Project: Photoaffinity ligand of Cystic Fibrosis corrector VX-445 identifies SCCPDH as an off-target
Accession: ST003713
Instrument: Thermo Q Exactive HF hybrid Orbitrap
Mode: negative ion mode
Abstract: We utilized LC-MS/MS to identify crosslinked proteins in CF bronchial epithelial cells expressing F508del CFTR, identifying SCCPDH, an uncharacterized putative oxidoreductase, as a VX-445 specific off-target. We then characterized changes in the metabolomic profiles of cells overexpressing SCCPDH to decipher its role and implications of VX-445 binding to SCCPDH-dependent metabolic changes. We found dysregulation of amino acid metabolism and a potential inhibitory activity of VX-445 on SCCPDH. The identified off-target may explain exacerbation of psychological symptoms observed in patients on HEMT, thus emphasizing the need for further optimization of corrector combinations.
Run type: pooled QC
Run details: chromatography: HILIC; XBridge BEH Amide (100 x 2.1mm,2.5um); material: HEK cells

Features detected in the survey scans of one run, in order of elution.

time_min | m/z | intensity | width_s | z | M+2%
17.94 | 146.965 | 7.6e4 | 6 | - | -
17.94 | 78.959 | 8.7e4 | 2 | - | -
17.94 | 107.025 | 6.2e4 | 4 | - | -
17.94 | 104.025 | 4.7e4 | 6 | - | -
17.97 | 146.965 | 6.9e4 | 2 | - | -
17.99 | 78.959 | 8.5e4 | 4 | - | -
17.99 | 89.024 | 9.9e4 | 18 | - | -
18.00 | 132.867 | 2.2e5 | 9 | - | -
18.00 | 162.839 | 6.9e4 | 11 | - | -
18.01 | 106.041 | 6.0e4 | 2 | 1 | -
18.03 | 90.010 | 5.5e4 | 3 | 1 | -
18.03 | 94.005 | 2.7e4 | 369 | - | -
18.03 | 93.009 | 2.6e4 | 280 | - | -
18.03 | 78.959 | 8.3e4 | 3 | - | -
18.04 | 146.965 | 7.2e4 | 1 | - | -
18.05 | 146.965 | 7.2e4 | 2 | - | -
18.06 | 180.973 | 8.3e4 | 11 | 1 | -
18.07 | 162.839 | 7.0e4 | 11 | - | -
18.09 | 132.867 | 2.2e5 | 4 | - | -
18.09 | 90.010 | 6.0e4 | 4 | - | -
18.10 | 78.959 | 8.2e4 | 2 | - | -
18.11 | 146.965 | 7.5e4 | 3 | - | -
18.14 | 106.041 | 1.1e5 | 11 | 1 | -
18.14 | 146.965 | 7.7e4 | 4 | - | -
18.14 | 107.025 | 5.8e4 | 6 | - | -
18.15 | 104.025 | 4.3e4 | 7 | - | -
18.16 | 146.938 | 7.5e4 | 7 | - | -
18.16 | 132.867 | 2.2e5 | 6 | - | -
18.18 | 78.959 | 8.2e4 | 4 | - | -
18.23 | 180.973 | 8.1e4 | 18 | 1 | -
18.23 | 190.928 | 1.2e5 | 22 | - | -
18.23 | 78.959 | 8.8e4 | 11 | - | -
18.25 | 146.965 | 7.6e4 | 7 | - | -
18.26 | 146.938 | 7.4e4 | 2 | - | -
18.29 | 109.040 | 4.2e4 | 27 | - | -
18.31 | 191.019 | 4.0e4 | 122 | - | -
18.33 | 107.025 | 5.8e4 | 22 | - | -
18.33 | 90.010 | 5.6e4 | 16 | - | -
18.33 | 132.867 | 2.1e5 | 4 | - | -
18.34 | 190.928 | 1.2e5 | 6 | - | -
18.35 | 146.965 | 7.4e4 | 2 | - | -
18.37 | 78.959 | 7.9e4 | 1 | - | -
18.37 | 146.965 | 7.6e4 | 3 | - | -
18.37 | 90.010 | 5.5e4 | 2 | - | -
18.38 | 132.867 | 2.2e5 | 9 | - | -
18.39 | 160.841 | 7.1e4 | 8 | - | -
18.40 | 90.010 | 5.3e4 | 3 | - | -
18.41 | 104.025 | 4.7e4 | 21 | - | -
18.42 | 89.024 | 1.0e5 | 15 | - | -
18.45 | 90.010 | 5.5e4 | 1 | - | -
18.46 | 146.965 | 7.8e4 | 3 | - | -
18.48 | 78.959 | 8.1e4 | 2 | - | -
18.49 | 121.040 | 3.7e4 | 49 | - | -
18.49 | 90.010 | 5.5e4 | 6 | - | -
18.50 | 146.965 | 8.0e4 | 2 | - | -
18.55 | 146.965 | 8.1e4 | 4 | - | -
18.57 | 132.867 | 2.2e5 | 4 | - | -
18.57 | 180.973 | 6.7e4 | 79 | - | -
18.57 | 89.024 | 9.6e4 | 16 | - | -
18.57 | 78.959 | 8.4e4 | 3 | - | -
18.57 | 107.025 | 5.6e4 | 6 | - | -
18.58 | 146.938 | 7.3e4 | 6 | - | -
18.60 | 190.928 | 1.2e5 | 30 | 1 | -
18.60 | 146.965 | 7.8e4 | 2 | - | -
18.63 | 146.965 | 7.5e4 | 2 | - | -
18.63 | 146.938 | 6.8e4 | 2 | - | -
18.63 | 107.025 | 5.5e4 | 1 | 1 | -
18.66 | 107.025 | 5.8e4 | 3 | - | -
18.66 | 104.025 | 4.7e4 | 27 | - | -
18.67 | 132.867 | 2.0e5 | 6 | - | -
18.67 | 90.010 | 5.6e4 | 9 | - | -
18.68 | 146.938 | 7.8e4 | 5 | - | -
18.68 | 78.959 | 8.0e4 | 5 | - | -
18.69 | 146.965 | 8.0e4 | 3 | - | -
18.73 | 146.965 | 8.5e4 | 2 | - | -
18.74 | 106.041 | 8.0e4 | 14 | - | -
18.74 | 146.965 | 7.7e4 | 1 | - | -
18.77 | 146.965 | 8.2e4 | 4 | - | -
18.77 | 162.839 | 7.1e4 | 48 | - | -
18.79 | 107.025 | 5.7e4 | 9 | - | -
18.83 | 90.010 | 5.6e4 | 18 | - | -
18.84 | 109.040 | 4.2e4 | 35 | - | -
18.85 | 78.959 | 8.3e4 | 6 | - | -
18.86 | 174.956 | 1.7e5 | 6 | - | -
18.89 | 78.959 | 8.4e4 | 4 | - | -
18.91 | 107.025 | 5.7e4 | 14 | - | -
18.92 | 174.956 | 1.7e5 | 7 | - | -
18.94 | 132.867 | 2.1e5 | 4 | - | -
18.95 | 78.959 | 7.9e4 | 2 | - | -
18.99 | 174.956 | 1.6e5 | 1 | - | -
18.99 | 78.959 | 7.6e4 | 2 | - | -
19.01 | 190.928 | 1.1e5 | 7 | - | -
19.01 | 146.965 | 8.0e4 | 1 | - | -
19.02 | 174.956 | 1.6e5 | 12 | - | -
19.02 | 78.959 | 8.1e4 | 3 | - | -
19.04 | 146.965 | 8.4e4 | 3 | - | -
19.04 | 146.938 | 7.2e4 | 24 | - | -
19.05 | 106.041 | 7.9e4 | 19 | - | -
19.08 | 78.959 | 7.9e4 | 14 | - | -
19.09 | 96.970 | 2.3e5 | 9 | - | -
19.09 | 89.024 | 8.7e4 | 4 | - | -
19.10 | 132.867 | 2.1e5 | 6 | - | -
19.11 | 146.965 | 8.2e4 | 4 | - | -
19.12 | 90.010 | 6.1e4 | 8 | - | -
19.15 | 107.025 | 5.5e4 | 12 | - | -
19.18 | 104.025 | 4.4e4 | 24 | - | -
19.19 | 190.928 | 1.1e5 | 25 | 1 | -
19.20 | 146.965 | 8.3e4 | 5 | - | -
19.21 | 132.867 | 2.0e5 | 4 | - | -
19.23 | 146.965 | 8.1e4 | 5 | - | -
19.29 | 107.025 | 5.6e4 | 4 | - | -
19.31 | 109.040 | 4.0e4 | 1 | - | -
19.31 | 146.965 | 8.2e4 | 5 | - | -
19.33 | 89.024 | 9.1e4 | 2 | - | -
19.33 | 174.956 | 1.6e5 | 10 | - | -
19.33 | 109.040 | 4.1e4 | 39 | - | -
19.37 | 95.025 | 4.0e4 | 366 | - | -
19.41 | 146.965 | 8.5e4 | 7 | - | -
19.42 | 132.867 | 2.1e5 | 14 | - | -
19.42 | 162.839 | 6.9e4 | 18 | - | -
19.42 | 146.938 | 7.4e4 | 8 | - | -
19.42 | 90.010 | 5.5e4 | 20 | - | -
19.43 | 106.041 | 5.7e4 | 13 | - | -
19.44 | 78.959 | 7.8e4 | 15 | - | -
19.44 | 174.956 | 1.6e5 | 4 | - | -
19.48 | 146.965 | 8.3e4 | 4 | - | -
19.48 | 89.024 | 9.9e4 | 20 | 1 | -
19.49 | 90.010 | 5.1e4 | 2 | - | -
19.50 | 190.928 | 1.1e5 | 4 | - | -
19.52 | 146.938 | 6.7e4 | 8 | - | -
19.56 | 146.965 | 8.4e4 | 1 | - | -
19.59 | 132.867 | 2.1e5 | 4 | - | -
19.59 | 174.956 | 1.6e5 | 8 | - | -
19.59 | 78.959 | 8.1e4 | 6 | - | -
19.61 | 190.928 | 1.1e5 | 6 | 1 | -
19.61 | 96.970 | 2.2e5 | 7 | - | -
19.61 | 146.965 | 8.6e4 | 4 | - | -
19.61 | 146.938 | 6.6e4 | 2 | - | -
19.64 | 146.965 | 7.8e4 | 1 | - | -
19.64 | 84.009 | 2.5e4 | 563 | - | -
19.65 | 78.959 | 6.5e4 | 1 | - | -
19.66 | 162.839 | 7.0e4 | 5 | - | -
19.67 | 132.867 | 2.0e5 | 13 | - | -
19.68 | 78.959 | 7.3e4 | 6 | - | -
19.70 | 106.041 | 7.0e4 | 5 | - | -
19.72 | 89.024 | 9.9e4 | 5 | - | -
19.74 | 106.041 | 9.9e4 | 3 | - | -
19.75 | 174.956 | 1.5e5 | 13 | - | -
19.76 | 78.959 | 7.8e4 | 3 | - | -
19.77 | 146.965 | 8.4e4 | 8 | - | -
19.77 | 89.024 | 9.2e4 | 4 | - | -
19.78 | 146.938 | 6.9e4 | 32 | - | -
19.79 | 190.928 | 1.1e5 | 7 | - | -
19.80 | 96.970 | 2.2e5 | 28 | - | -
19.80 | 107.025 | 5.9e4 | 36 | 1 | -
19.80 | 78.959 | 7.6e4 | 3 | - | -
19.81 | 146.965 | 8.3e4 | 3 | - | -
19.82 | 190.928 | 1.1e5 | 2 | 1 | -
19.84 | 89.024 | 9.3e4 | 14 | - | -
19.86 | 162.838 | 6.8e4 | 21 | - | -
19.89 | 78.959 | 7.4e4 | 2 | - | -
19.90 | 121.040 | 3.7e4 | 69 | - | -
19.90 | 132.867 | 2.0e5 | 15 | - | -
19.92 | 104.025 | 4.8e4 | 333 | - | -
19.98 | 190.928 | 1.1e5 | 14 | - | -
19.99 | 146.965 | 8.6e4 | 4 | - | -
20.03 | 174.956 | 1.4e5 | 13 | - | -
20.07 | 78.959 | 7.2e4 | 2 | - | -
20.09 | 78.959 | 7.2e4 | 3 | - | -
20.09 | 146.965 | 8.1e4 | 3 | - | -
20.11 | 89.024 | 9.4e4 | 4 | - | -
20.13 | 146.965 | 9.1e4 | 4 | - | -
20.14 | 107.025 | 5.4e4 | 16 | - | -
20.16 | 109.040 | 4.1e4 | 18 | - | -
20.16 | 78.959 | 7.4e4 | 4 | - | -
20.16 | 132.867 | 2.1e5 | 7 | - | -
20.17 | 162.839 | 6.9e4 | 35 | - | -
20.17 | 146.938 | 6.9e4 | 12 | - | -
20.19 | 96.970 | 2.0e5 | 3 | - | -
20.20 | 146.965 | 8.3e4 | 3 | - | -
20.20 | 107.025 | 5.1e4 | 2 | - | -
20.22 | 190.928 | 1.0e5 | 9 | - | -
20.25 | 146.965 | 8.6e4 | 14 | - | -
20.28 | 174.956 | 1.4e5 | 45 | - | -
20.30 | 132.867 | 2.1e5 | 6 | - | -
20.30 | 78.959 | 7.5e4 | 6 | - | -
20.32 | 96.970 | 2.1e5 | 11 | - | -
20.35 | 89.024 | 9.4e4 | 21 | - | -
20.35 | 78.959 | 7.4e4 | 7 | - | -
20.38 | 121.040 | 3.7e4 | 263 | - | -
20.39 | 132.867 | 1.9e5 | 2 | - | -
20.48 | 96.970 | 2.0e5 | 7 | - | -
20.50 | 132.867 | 2.0e5 | 2 | - | -
20.56 | 132.867 | 2.0e5 | 1 | - | -
20.56 | 89.024 | 1.1e5 | 11 | - | -
20.57 | 190.928 | 1.1e5 | 32 | 1 | -
20.59 | 146.938 | 6.4e4 | 66 | - | -
20.59 | 96.970 | 2.1e5 | 7 | - | -
20.65 | 78.959 | 7.1e4 | 8 | - | -
20.67 | 91.030 | 3.5e4 | 397 | - | -
